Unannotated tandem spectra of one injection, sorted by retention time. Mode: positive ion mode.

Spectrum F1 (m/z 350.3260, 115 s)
strong (>30%): 151.0958 319.1956 333.3009 337.2067
medium (5-30%): 57.0722 71.0876 89.0607 195.0364 253.0931 350.3279
weak (<5%): 85.1023 133.0865 298.2749 319.2937

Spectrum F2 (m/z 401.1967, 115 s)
strong (>30%): 195.0359
medium (5-30%): 319.1963 333.3013 337.2082 371.0544 401.1996
weak (<5%): 389.0645

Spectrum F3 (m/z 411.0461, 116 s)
strong (>30%): 195.0357 217.0173
medium (5-30%): 319.1998 333.3025 337.2075 371.0547 401.1967 411.0473
weak (<5%): 59.0617 350.3228 389.0649 401.2606 401.3470

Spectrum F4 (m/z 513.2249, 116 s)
strong (>30%): 184.0735 510.3574
medium (5-30%): 327.2911 492.3449 513.2249
weak (<5%): 166.0631 232.9834 258.1114 319.1963 433.2712

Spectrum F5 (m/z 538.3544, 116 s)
strong (>30%): 184.0727 510.3559 513.2247
medium (5-30%): 250.9939 269.0052 319.1977 327.2884 337.2034 480.3478 492.3473 512.3591 513.3630 538.3478
weak (<5%): 148.8895

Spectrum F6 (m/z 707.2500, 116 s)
strong (>30%): 184.0728 427.0145 510.3557 513.2247 513.3639 538.3512 707.2566
medium (5-30%): 269.0042 319.1974 337.2070 445.0213 480.3476 492.3456 513.2840

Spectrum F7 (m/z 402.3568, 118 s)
strong (>30%): 283.2635 360.3626 402.3579
medium (5-30%): 240.2689 319.1949 337.2058

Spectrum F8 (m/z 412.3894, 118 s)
strong (>30%): 59.0633 283.2628 402.3600 412.3911
medium (5-30%): 217.0173 218.0208 319.1945 360.3632
weak (<5%): 337.2073 402.1985

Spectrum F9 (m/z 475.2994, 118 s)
strong (>30%): 283.2628 402.3603 412.3898
medium (5-30%): 217.0177 218.0204 311.0229 360.3607 363.1728 412.2969 412.3389
weak (<5%): 307.1060 319.1962 412.0501 441.9814

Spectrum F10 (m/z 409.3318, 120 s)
strong (>30%): 151.0747 284.2928 302.3047 409.3328
medium (5-30%): 71.0871 163.0752 165.0907 177.0910 179.1048 191.1064 237.1514 254.2831 266.2843 307.2328

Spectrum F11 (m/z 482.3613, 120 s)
strong (>30%): 266.2827 438.2979 482.3605
medium (5-30%): 104.1064 284.2956 420.2883
weak (<5%): 184.0723 283.1724 302.3039 364.2552 409.3288 421.3540 438.3819 465.3773

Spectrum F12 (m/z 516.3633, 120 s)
strong (>30%): 438.2990 457.2929 482.3616 492.3463 516.3623
medium (5-30%): 161.0166 266.2895 284.2955 364.2595 420.2824 438.3315 475.3027 482.4055 492.2579

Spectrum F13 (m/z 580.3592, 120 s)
strong (>30%): 548.3133 548.3682
medium (5-30%): 184.0726 438.2993 482.3614 489.2357 492.3456 516.3660 522.3543 580.3627
weak (<5%): 195.0351 457.2883 492.2803 530.3575

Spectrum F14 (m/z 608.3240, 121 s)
strong (>30%): 608.3235
medium (5-30%): 184.0724 489.2401 492.2745 548.3066 548.3717 580.3626
weak (<5%): 104.1067 162.9460 433.2011 463.2120 492.3459 516.3648 522.3544

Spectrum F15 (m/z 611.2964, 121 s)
strong (>30%): 608.3218
medium (5-30%): 463.2138 489.2288 492.2753 548.3066 548.3716 611.3008
weak (<5%): 433.2033 492.3400 516.3564 522.3599 580.3580

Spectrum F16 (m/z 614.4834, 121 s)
strong (>30%): 608.3260 614.4839
medium (5-30%): 548.3077 597.4553 611.2973
weak (<5%): 133.0846 177.1109 415.2552 463.2099 492.2717 532.3336 548.3752 555.1663 611.4909

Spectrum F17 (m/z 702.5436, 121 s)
strong (>30%): 608.3248 614.1844 614.4820
medium (5-30%): 473.2648 532.3392 548.3071 555.1661 597.4579 611.2976 614.3328 702.5398
weak (<5%): 415.2533 548.3762 614.3627

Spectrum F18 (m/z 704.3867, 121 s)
strong (>30%): 510.3557
medium (5-30%): 184.0726 492.3460 597.4622 608.3212 614.1821 614.4827 704.3849
weak (<5%): 532.3336 646.4106 702.5323

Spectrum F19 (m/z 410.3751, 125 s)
strong (>30%): 59.0627 410.3750
medium (5-30%): 335.2950 352.3207
weak (<5%): 149.0221 317.2865 369.2112

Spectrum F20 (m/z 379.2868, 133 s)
strong (>30%): 313.2050 355.2841 379.2839
medium (5-30%): 149.0226 245.2240 263.2358 269.2251 287.2354 295.1963 314.2072 315.2093 331.2190 337.2757 355.2298

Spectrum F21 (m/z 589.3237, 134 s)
strong (>30%): 395.0708 465.3786 482.4062 589.3324
medium (5-30%): 177.1092 201.0423 219.0536 283.1747 341.3065 421.3528 438.3841 482.2233 482.3412
weak (<5%): 469.1613

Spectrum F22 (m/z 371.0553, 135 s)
strong (>30%): 360.3644
medium (5-30%): 195.0357 217.0180 240.2692 329.0075 371.0545
weak (<5%): 116.9697 184.8542 268.9484 310.9959 360.1746

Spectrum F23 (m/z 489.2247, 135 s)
strong (>30%): 489.2254
medium (5-30%): 148.8861 217.0162 232.9816 250.9912 269.0039 315.2366 333.2483 401.2019 411.0451 479.4066
weak (<5%): 146.8720 217.0302 357.2881

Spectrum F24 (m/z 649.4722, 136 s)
strong (>30%): 184.0726 524.3729
medium (5-30%): 506.3589 510.3564

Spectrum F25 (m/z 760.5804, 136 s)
strong (>30%): 524.3705 649.4061 760.5812
medium (5-30%): 184.0732 506.3635 510.3646 649.4700 743.5505
weak (<5%): 319.1937 522.7071 649.1736 649.4427

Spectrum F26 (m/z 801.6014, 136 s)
strong (>30%): 524.3734 649.4021 760.5798
medium (5-30%): 184.0721 649.4767 743.5565 801.6109
weak (<5%): 319.1949 506.3595 510.3557 760.4884

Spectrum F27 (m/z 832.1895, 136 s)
strong (>30%): 524.3708 649.4083 760.5818 832.1907
medium (5-30%): 184.0722 506.3574 510.3523 638.1593 649.4799 656.1779 743.5417 801.5988 801.6513
weak (<5%): 319.1983

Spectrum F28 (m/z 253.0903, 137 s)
strong (>30%): 59.0627 116.9678 195.0358
medium (5-30%): 253.0885
weak (<5%): 134.9781 152.9878 237.0827

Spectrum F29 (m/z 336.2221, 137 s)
strong (>30%): 195.0350 295.1951 313.2051
medium (5-30%): 253.0903 301.2094 331.2221
weak (<5%): 195.0573 336.2226

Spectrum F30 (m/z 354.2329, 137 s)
strong (>30%): 195.0347 295.1954 313.2052
medium (5-30%): 301.2121 331.2185
weak (<5%): 253.0912 258.9919 319.2967 327.2259 330.1605 336.1698 336.2190 336.3302 337.2932

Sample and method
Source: Rattus norvegicus
Preparation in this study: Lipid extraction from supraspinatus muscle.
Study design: Rats received bilateral rotator cuff tears of the supraspinatus muscle. Muscle lipidomes were profiled at 0, 10, 30 and 60 days after surgery to follow changes over time.
Run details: health: rotator cuff tear; setting: left shoulder; material: supraspinatus muscle; time: 30 days after surgery
Study: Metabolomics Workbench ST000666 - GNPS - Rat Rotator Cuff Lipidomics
